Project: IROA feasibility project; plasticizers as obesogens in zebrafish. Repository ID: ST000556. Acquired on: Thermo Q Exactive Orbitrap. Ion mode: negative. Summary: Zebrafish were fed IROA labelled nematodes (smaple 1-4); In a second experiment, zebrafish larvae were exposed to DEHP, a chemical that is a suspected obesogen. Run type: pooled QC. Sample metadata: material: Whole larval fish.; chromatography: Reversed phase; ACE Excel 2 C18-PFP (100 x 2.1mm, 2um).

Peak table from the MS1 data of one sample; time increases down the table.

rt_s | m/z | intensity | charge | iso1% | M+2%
599 | 85.004 | 8.7e4 | - | - | -
599 | 150.002 | 2.5e4 | - | - | -
600 | 92.025 | 5.5e4 | - | - | -
600 | 155.071 | 2.3e4 | - | - | -
602 | 173.118 | 5.4e4 | 1 | 12 | -
602 | 228.160 | 4.7e4 | 1 | 12 | -
603 | 171.103 | 9.1e4 | 1 | 8 | -
603 | 78.958 | 1.7e4 | - | - | -
603 | 211.098 | 3.0e4 | - | - | -
603 | 328.101 | 2.1e4 | - | - | -
603 | 94.980 | 1.8e4 | - | - | -
604 | 186.041 | 7.9e4 | 1 | 9 | -
604 | 260.113 | 7.7e4 | 1 | 11 | -
604 | 347.244 | 9.1e4 | 1 | 19 | -
605 | 403.171 | 1.8e4 | - | - | -
605 | 88.988 | 7.4e4 | - | - | -
606 | 84.990 | 2.2e4 | - | - | -
606 | 82.971 | 1.5e4 | - | - | -
606 | 91.030 | 1.5e4 | - | - | -
608 | 328.101 | 1.7e4 | - | - | -
608 | 223.098 | 1.6e4 | - | - | -
608 | 143.035 | 9.4e4 | 1 | 9 | -
608 | 186.041 | 6.2e4 | 1 | 9 | -
608 | 260.113 | 5.0e4 | 1 | 17 | -
609 | 83.036 | 2.1e4 | - | - | -
609 | 251.096 | 3.9e4 | - | - | -
610 | 92.928 | 1.8e4 | - | - | -
610 | 92.025 | 5.1e4 | - | - | -
610 | 78.958 | 1.5e4 | - | - | -
612 | 92.025 | 6.1e4 | - | - | -
613 | 533.129 | 2.4e4 | 1 | 30 | -
613 | 113.018 | 1.8e4 | - | - | -
613 | 78.958 | 1.5e4 | - | - | -
615 | 347.244 | 6.9e4 | 1 | 24 | -
615 | 239.093 | 2.9e4 | - | - | -
615 | 181.087 | 2.8e4 | - | - | -
615 | 112.989 | 5.4e4 | - | - | -
616 | 446.906 | 2.7e4 | - | - | -
616 | 155.071 | 3.5e4 | - | - | -
616 | 159.102 | 1.6e4 | - | - | -
617 | 213.113 | 3.0e4 | - | - | -
617 | 264.012 | 7.0e4 | 1 | 12 | -
617 | 180.030 | 3.1e4 | - | - | -
618 | 181.001 | 1.9e4 | - | - | -
618 | 332.001 | 2.0e4 | - | - | -
618 | 281.002 | 4.0e4 | - | - | -
618 | 90.981 | 1.5e4 | - | - | -
618 | 92.025 | 5.7e4 | 1 | 5 | -
619 | 92.007 | 8.1e4 | - | - | -
619 | 294.843 | 2.8e4 | - | - | -
619 | 78.958 | 1.6e4 | - | - | -
620 | 92.025 | 5.6e4 | - | - | -
620 | 91.030 | 1.6e4 | - | - | -
620 | 112.955 | 1.8e4 | - | - | -
620 | 114.990 | 4.2e4 | - | - | -
620 | 180.900 | 1.9e4 | - | - | -
621 | 92.928 | 1.8e4 | - | - | -
622 | 225.113 | 3.0e4 | 1 | 9 | -
622 | 112.989 | 6.3e4 | - | - | -
623 | 449.277 | 6.3e4 | 1 | 28 | -
623 | 439.247 | 2.0e4 | 1 | 24 | 30
624 | 138.019 | 1.4e5 | 1 | 8 | -
624 | 201.114 | 1.5e4 | - | - | -
625 | 211.098 | 6.2e4 | 1 | 15 | -
626 | 78.958 | 1.6e4 | - | - | -
626 | 87.008 | 2.8e4 | - | - | -
626 | 119.010 | 1.5e4 | - | - | -
627 | 112.989 | 5.9e4 | - | - | -
627 | 237.111 | 2.7e4 | - | - | -
629 | 439.246 | 5.0e4 | 1 | 25 | 39
629 | 82.971 | 1.5e4 | - | - | -
629 | 287.151 | 2.2e4 | - | - | -
629 | 91.030 | 1.7e4 | - | - | -
630 | 171.103 | 5.2e4 | 1 | 13 | -
631 | 368.888 | 1.6e4 | - | - | -
631 | 90.998 | 2.5e4 | - | - | -
632 | 329.233 | 3.1e4 | 1 | 23 | -
632 | 112.998 | 7.4e4 | - | - | -
633 | 180.079 | 1.8e4 | - | - | -
633 | 236.018 | 2.2e4 | - | - | -
633 | 173.118 | 6.6e4 | 1 | 10 | -
634 | 153.007 | 2.4e4 | - | - | -
635 | 104.954 | 7.5e4 | - | - | -
635 | 310.164 | 2.5e4 | 1 | 21 | -
635 | 271.154 | 1.5e4 | - | - | -
635 | 112.989 | 6.1e4 | - | - | -
635 | 378.919 | 5.3e4 | - | - | -
635 | 112.952 | 1.9e4 | - | - | -
635 | 92.007 | 7.9e4 | - | - | -
636 | 439.246 | 5.4e4 | 1 | 27 | 34
636 | 210.040 | 7.9e4 | 1 | 13 | -
637 | 90.998 | 2.5e4 | - | - | -
637 | 92.025 | 5.5e4 | - | - | -
638 | 113.016 | 1.7e4 | - | - | -
638 | 169.087 | 7.4e4 | 1 | 11 | -
639 | 267.087 | 2.7e4 | - | - | -
639 | 157.012 | 1.7e4 | - | - | -
639 | 298.138 | 3.0e4 | - | - | -
639 | 91.030 | 1.5e4 | - | - | -
640 | 92.025 | 4.7e4 | - | - | -
640 | 112.955 | 1.8e4 | - | - | -
640 | 78.958 | 1.6e4 | - | - | -
641 | 514.895 | 2.1e4 | - | - | -
642 | 141.092 | 2.8e4 | - | - | -
642 | 88.003 | 2.1e4 | - | - | -
642 | 329.233 | 1.7e4 | - | - | -
643 | 100.004 | 2.5e4 | - | - | -
643 | 92.025 | 5.2e4 | - | - | -
643 | 384.936 | 3.9e4 | - | - | -
643 | 361.134 | 2.3e4 | 1 | 18 | -
644 | 112.989 | 6.2e4 | - | - | -
644 | 227.129 | 3.3e4 | - | - | -
646 | 225.150 | 6.6e4 | 1 | 17 | -
646 | 78.958 | 1.5e4 | - | - | -
646 | 88.003 | 1.7e4 | - | - | -
647 | 223.098 | 2.3e4 | - | - | -
647 | 90.999 | 2.5e4 | - | - | -
647 | 78.958 | 1.6e4 | - | - | -
648 | 119.947 | 5.1e4 | - | - | -
648 | 452.921 | 3.0e4 | - | - | -
648 | 520.909 | 1.9e4 | - | - | -
648 | 240.928 | 1.5e4 | - | - | -
648 | 92.025 | 6.3e4 | - | - | -
649 | 170.944 | 3.5e4 | - | - | -
649 | 121.944 | 1.8e4 | - | - | -
649 | 197.963 | 5.7e4 | - | - | -
649 | 78.958 | 1.6e4 | - | - | -
649 | 129.976 | 1.2e5 | - | - | -
650 | 146.966 | 6.2e4 | - | - | -
650 | 238.931 | 4.4e4 | - | - | -
650 | 306.919 | 3.6e4 | - | - | -
650 | 374.906 | 1.7e4 | - | - | -
650 | 316.947 | 8.3e4 | - | - | -
650 | 239.129 | 1.5e4 | - | - | -
651 | 169.087 | 4.0e4 | 1 | 15 | -
651 | 489.105 | 2.4e4 | 1 | 23 | -
651 | 135.971 | 3.9e4 | - | - | -
651 | 112.979 | 2.1e4 | - | - | -
651 | 146.924 | 1.5e4 | - | - | -
651 | 496.073 | 2.7e4 | - | - | -
651 | 424.074 | 1.7e4 | - | - | -
652 | 93.008 | 4.7e4 | - | - | -
652 | 350.068 | 2.4e4 | - | - | -
652 | 619.243 | 5.0e4 | - | - | -
652 | 356.087 | 4.3e4 | - | - | -
652 | 376.069 | 4.0e4 | - | - | -
652 | 541.229 | 3.7e4 | - | - | -
652 | 130.087 | 3.6e4 | - | - | -
652 | 155.860 | 1.1e5 | - | - | -
652 | 730.383 | 5.5e4 | - | - | -
652 | 989.531 | 5.1e4 | - | - | -
652 | 798.369 | 4.5e4 | - | - | -
652 | 983.507 | 3.4e4 | - | - | -
652 | 314.101 | 2.8e4 | - | - | -
653 | 328.116 | 1.4e5 | - | - | -
653 | 276.145 | 1.3e5 | 1 | 12 | -
653 | 326.127 | 8.9e4 | - | - | -
653 | 545.241 | 8.7e4 | 1 | 18 | -
653 | 98.995 | 7.0e4 | - | - | -
653 | 229.771 | 5.0e4 | - | - | -
653 | 156.272 | 1.4e5 | - | - | -
653 | 266.116 | 1.4e5 | 1 | 7 | 37
653 | 155.866 | 1.3e5 | - | - | -
653 | 804.383 | 6.4e4 | 1 | 46 | -
653 | 215.010 | 5.6e4 | - | - | -
653 | 229.781 | 4.7e4 | - | - | -
653 | 230.507 | 4.6e4 | - | - | -
653 | 350.099 | 3.3e4 | - | - | -
653 | 230.503 | 7.2e4 | - | - | -
653 | 88.988 | 3.5e4 | - | - | -
653 | 80.974 | 3.3e4 | - | - | -
653 | 428.086 | 7.8e4 | - | - | -
653 | 613.225 | 3.9e4 | - | - | -
654 | 329.119 | 2.6e4 | - | - | -
654 | 431.228 | 2.9e4 | - | - | -
654 | 502.090 | 2.3e4 | - | - | -
654 | 344.119 | 1.7e4 | - | - | -
654 | 358.084 | 1.7e4 | - | - | -
654 | 434.101 | 6.2e4 | - | - | -
654 | 336.153 | 1.8e4 | - | - | -
654 | 274.147 | 1.8e4 | - | - | -
654 | 327.129 | 1.5e4 | - | - | -
654 | 314.183 | 4.2e4 | - | - | -
654 | 187.134 | 2.4e4 | - | - | -
654 | 489.105 | 1.8e4 | - | - | -
655 | 198.936 | 1.7e4 | - | - | -
656 | 304.914 | 3.0e4 | - | - | -
656 | 309.170 | 3.0e4 | 1 | 21 | -
656 | 297.047 | 5.7e4 | 1 | 24 | 16
656 | 176.960 | 2.7e4 | - | - | -
656 | 164.957 | 5.7e4 | - | - | -
656 | 196.025 | 1.0e5 | - | - | -
656 | 351.033 | 1.9e4 | - | - | -
657 | 92.025 | 5.7e4 | - | - | -
657 | 397.221 | 1.5e5 | 1 | 22 | 4
657 | 141.050 | 3.4e4 | - | - | -
657 | 365.210 | 3.1e4 | 1 | 18 | 32
657 | 465.208 | 2.4e4 | 1 | 23 | -
657 | 387.192 | 1.6e4 | 1 | 16 | -
657 | 197.029 | 1.5e4 | - | - | -
658 | 459.193 | 1.5e4 | 1 | 15 | -
658 | 92.025 | 6.1e4 | - | - | -
658 | 100.961 | 1.9e4 | - | - | -
658 | 112.953 | 1.8e4 | - | - | -
659 | 232.914 | 2.6e4 | - | - | -
659 | 90.999 | 2.5e4 | - | - | -
659 | 158.978 | 8.3e4 | - | - | -
659 | 301.167 | 1.6e4 | - | - | -
660 | 166.924 | 4.0e4 | - | - | -
660 | 207.102 | 2.3e4 | 1 | 10 | -
660 | 251.126 | 2.1e4 | - | - | -
661 | 310.930 | 6.5e4 | - | - | -
661 | 300.901 | 1.6e4 | - | - | -
661 | 378.919 | 4.5e4 | - | - | -
661 | 78.958 | 1.5e4 | - | - | -
661 | 113.035 | 1.5e4 | - | - | -
662 | 431.229 | 1.7e4 | 1 | 28 | -
662 | 88.988 | 2.7e4 | - | - | -
662 | 368.889 | 1.6e4 | - | - | -
663 | 514.894 | 1.9e4 | - | - | -
663 | 91.029 | 1.6e4 | - | - | -
664 | 92.007 | 8.5e4 | - | - | -
664 | 128.959 | 2.2e4 | - | - | -
664 | 94.980 | 2.0e4 | - | - | -
664 | 397.221 | 1.4e5 | 1 | 20 | 4
664 | 439.246 | 4.3e4 | 1 | 24 | 30
664 | 465.206 | 2.5e4 | 1 | 26 | -
665 | 365.210 | 3.7e4 | 1 | 21 | 32
665 | 449.277 | 1.3e5 | 1 | 26 | -
665 | 403.270 | 3.2e4 | 1 | 25 | -
665 | 109.041 | 2.7e4 | - | - | -
665 | 152.035 | 1.7e4 | - | - | -
666 | 112.989 | 7.0e4 | - | - | -
667 | 215.165 | 4.4e4 | 1 | 13 | -
667 | 251.128 | 1.7e4 | - | - | -
667 | 78.958 | 1.5e4 | - | - | -
667 | 179.071 | 6.7e4 | - | - | -
667 | 180.079 | 4.7e4 | - | - | -
667 | 112.979 | 2.2e4 | - | - | -
667 | 92.928 | 1.8e4 | - | - | -
668 | 247.058 | 2.1e4 | - | - | -
668 | 282.114 | 1.7e4 | - | - | -
669 | 91.029 | 1.9e4 | - | - | -
670 | 240.059 | 1.4e5 | - | - | -
670 | 223.028 | 1.0e5 | - | - | -
670 | 241.055 | 8.6e4 | 1 | 12 | -
670 | 285.065 | 4.1e4 | 1 | 24 | 14
670 | 93.008 | 3.7e4 | - | - | -
670 | 275.037 | 3.0e4 | - | - | -
670 | 112.979 | 2.1e4 | - | - | -
671 | 356.132 | 8.9e4 | 1 | 15 | -
671 | 139.999 | 4.5e4 | - | - | -
671 | 424.120 | 1.5e4 | - | - | -
672 | 197.021 | 4.4e4 | - | - | -
672 | 281.002 | 4.2e4 | - | - | -
672 | 92.025 | 5.8e4 | - | - | -
672 | 297.992 | 1.8e4 | - | - | -
672 | 237.074 | 1.0e5 | 1 | 11 | -
672 | 125.097 | 5.9e4 | 1 | 10 | -
672 | 197.990 | 2.1e4 | - | - | -
673 | 211.134 | 3.8e4 | 1 | 19 | -
674 | 93.007 | 3.6e4 | - | - | -
674 | 92.007 | 8.3e4 | - | - | -
674 | 88.988 | 1.9e4 | - | - | -
674 | 112.955 | 1.8e4 | - | - | -
675 | 176.952 | 1.8e4 | - | - | -
676 | 92.928 | 1.7e4 | - | - | -
676 | 96.960 | 4.3e4 | - | - | -
676 | 92.007 | 8.2e4 | - | - | -
676 | 295.117 | 1.6e4 | - | - | -
677 | 93.008 | 3.6e4 | - | - | -
677 | 91.030 | 1.9e4 | - | - | -
678 | 356.132 | 8.8e4 | 1 | 17 | -
678 | 78.958 | 1.5e4 | - | - | -
678 | 199.097 | 4.5e4 | 1 | 12 | -
678 | 424.120 | 1.7e4 | - | - | -
679 | 187.134 | 3.4e4 | - | - | -
680 | 188.951 | 6.3e4 | 1 | 12 | 67
680 | 160.976 | 1.5e4 | - | - | -
681 | 90.998 | 2.3e4 | - | - | -
681 | 229.144 | 1.9e4 | - | - | -
681 | 185.118 | 2.3e4 | - | - | -
683 | 152.035 | 3.3e4 | - | - | -
684 | 446.907 | 2.2e4 | 1 | 7 | -
684 | 239.129 | 1.7e4 | - | - | -
685 | 112.989 | 5.2e4 | - | - | -
685 | 100.004 | 2.1e4 | - | - | -
685 | 221.082 | 3.1e4 | 1 | 17 | -
685 | 190.051 | 2.1e4 | - | - | -
686 | 91.030 | 2.0e4 | - | - | -
686 | 78.958 | 1.5e4 | - | - | -
687 | 315.180 | 7.1e4 | 1 | 19 | -
688 | 84.990 | 2.1e4 | - | - | -
688 | 155.108 | 3.1e4 | - | - | -
688 | 113.016 | 1.9e4 | - | - | -
689 | 197.060 | 1.9e4 | - | - | -
689 | 82.971 | 1.6e4 | - | - | -
690 | 248.980 | 5.5e4 | - | - | -
690 | 294.985 | 2.0e4 | - | - | -
690 | 91.030 | 2.4e4 | - | - | -
691 | 183.103 | 2.3e4 | - | - | -
691 | 112.998 | 6.9e4 | - | - | -
691 | 265.142 | 1.8e4 | - | - | -
692 | 118.041 | 1.5e4 | - | - | -
692 | 211.134 | 3.5e4 | 1 | 12 | -
692 | 92.025 | 7.0e4 | 1 | 8 | -
693 | 221.118 | 2.4e4 | - | - | -
694 | 331.248 | 3.0e4 | 1 | 21 | -
694 | 201.150 | 1.6e4 | - | - | -
695 | 112.989 | 6.3e4 | - | - | -
695 | 93.008 | 3.6e4 | - | - | -
695 | 343.224 | 3.6e4 | 1 | 24 | -
695 | 269.151 | 1.5e4 | - | - | -
696 | 92.007 | 8.2e4 | - | - | -
698 | 251.092 | 5.6e4 | - | - | -
698 | 207.102 | 2.7e4 | 1 | 20 | -
698 | 252.100 | 1.9e4 | - | - | -
699 | 465.208 | 1.8e4 | - | - | -
700 | 253.144 | 5.2e4 | 1 | 15 | -
700 | 237.113 | 3.0e4 | 1 | 17 | -
700 | 365.210 | 2.6e4 | - | - | -
700 | 397.221 | 1.1e5 | 1 | 21 | 3
700 | 88.988 | 1.6e4 | - | - | -
701 | 223.134 | 4.9e4 | 1 | 15 | -
701 | 233.077 | 1.5e4 | - | - | -
702 | 331.249 | 3.9e4 | 1 | 25 | -
703 | 120.057 | 3.2e4 | - | - | -
704 | 92.025 | 7.4e4 | - | - | -
705 | 214.072 | 1.5e4 | - | - | -
706 | 92.007 | 7.8e4 | - | - | -
706 | 92.928 | 1.8e4 | - | - | -
706 | 311.186 | 1.1e5 | 1 | 19 | -
707 | 193.087 | 9.2e4 | 1 | 14 | -
707 | 112.998 | 6.9e4 | - | - | -
707 | 113.017 | 1.9e4 | - | - | -
708 | 91.026 | 1.5e4 | - | - | -
708 | 104.954 | 8.0e4 | - | - | -
709 | 253.181 | 3.1e4 | 1 | 20 | -
709 | 92.025 | 6.6e4 | - | - | -
709 | 255.061 | 1.8e4 | - | - | -
709 | 313.165 | 3.1e4 | 1 | 19 | -
710 | 325.202 | 4.2e4 | 1 | 17 | -
710 | 237.150 | 2.6e4 | - | - | -
711 | 85.004 | 9.6e4 | - | - | -
711 | 241.145 | 2.9e4 | 1 | 19 | -
711 | 112.989 | 6.2e4 | - | - | -
711 | 287.222 | 1.9e4 | - | - | -
711 | 107.036 | 1.5e4 | - | - | -
712 | 207.139 | 9.4e4 | 1 | 13 | -
712 | 203.988 | 2.2e4 | - | - | -
712 | 249.076 | 1.6e4 | 1 | 13 | -
713 | 201.992 | 5.9e4 | - | - | -
713 | 277.181 | 1.7e4 | - | - | -
713 | 85.004 | 9.3e4 | - | - | -
713 | 291.159 | 1.5e4 | - | - | -
714 | 331.248 | 4.3e4 | 1 | 21 | -
714 | 112.989 | 5.8e4 | - | - | -
714 | 92.025 | 6.6e4 | - | - | -
714 | 307.156 | 3.5e4 | 1 | 20 | -
716 | 117.019 | 3.3e4 | - | - | -
716 | 305.081 | 2.7e4 | 1 | 27 | -
717 | 91.030 | 2.4e4 | - | - | -
717 | 218.987 | 1.6e4 | - | - | -
718 | 368.976 | 6.4e4 | 1 | 9 | -
718 | 112.979 | 2.2e4 | - | - | -
719 | 82.971 | 1.5e4 | - | - | -
719 | 112.998 | 6.7e4 | - | - | -
720 | 93.008 | 3.7e4 | - | - | -
720 | 273.207 | 1.9e4 | 1 | 13 | -
720 | 183.103 | 3.2e4 | - | - | -
720 | 377.159 | 2.6e4 | 1 | 27 | -
721 | 92.025 | 6.3e4 | - | - | -
721 | 257.176 | 6.1e4 | 1 | 14 | -
721 | 253.145 | 2.2e4 | - | - | -
721 | 201.150 | 1.7e4 | - | - | -
721 | 168.989 | 1.5e4 | - | - | -
721 | 412.966 | 4.8e4 | 1 | 11 | -
722 | 85.004 | 1.0e5 | 1 | 2 | -
722 | 411.324 | 2.0e4 | 1 | 26 | -
724 | 92.007 | 8.3e4 | - | - | -
724 | 191.108 | 1.9e4 | - | - | -
724 | 166.051 | 1.8e4 | - | - | -
724 | 279.160 | 4.3e4 | 1 | 18 | -
725 | 83.036 | 2.3e4 | - | - | -
726 | 211.134 | 1.9e4 | - | - | -
726 | 199.133 | 1.6e4 | - | - | -
726 | 236.141 | 8.8e4 | 1 | 13 | -
726 | 177.092 | 4.4e4 | 1 | 13 | -
727 | 351.133 | 2.7e4 | 1 | 23 | 38
727 | 82.971 | 1.7e4 | - | - | -
727 | 236.105 | 1.2e5 | 1 | 12 | -
727 | 221.154 | 8.1e4 | 1 | 17 | -
727 | 92.007 | 7.8e4 | - | - | -
727 | 429.151 | 5.5e4 | 1 | 20 | -
727 | 220.146 | 4.1e4 | - | - | -
727 | 329.153 | 3.8e4 | 1 | 21 | 35
727 | 497.139 | 1.6e4 | 1 | 20 | -
727 | 92.025 | 6.6e4 | - | - | -
727 | 273.207 | 4.6e4 | 1 | 17 | -
727 | 378.155 | 1.8e4 | - | - | -
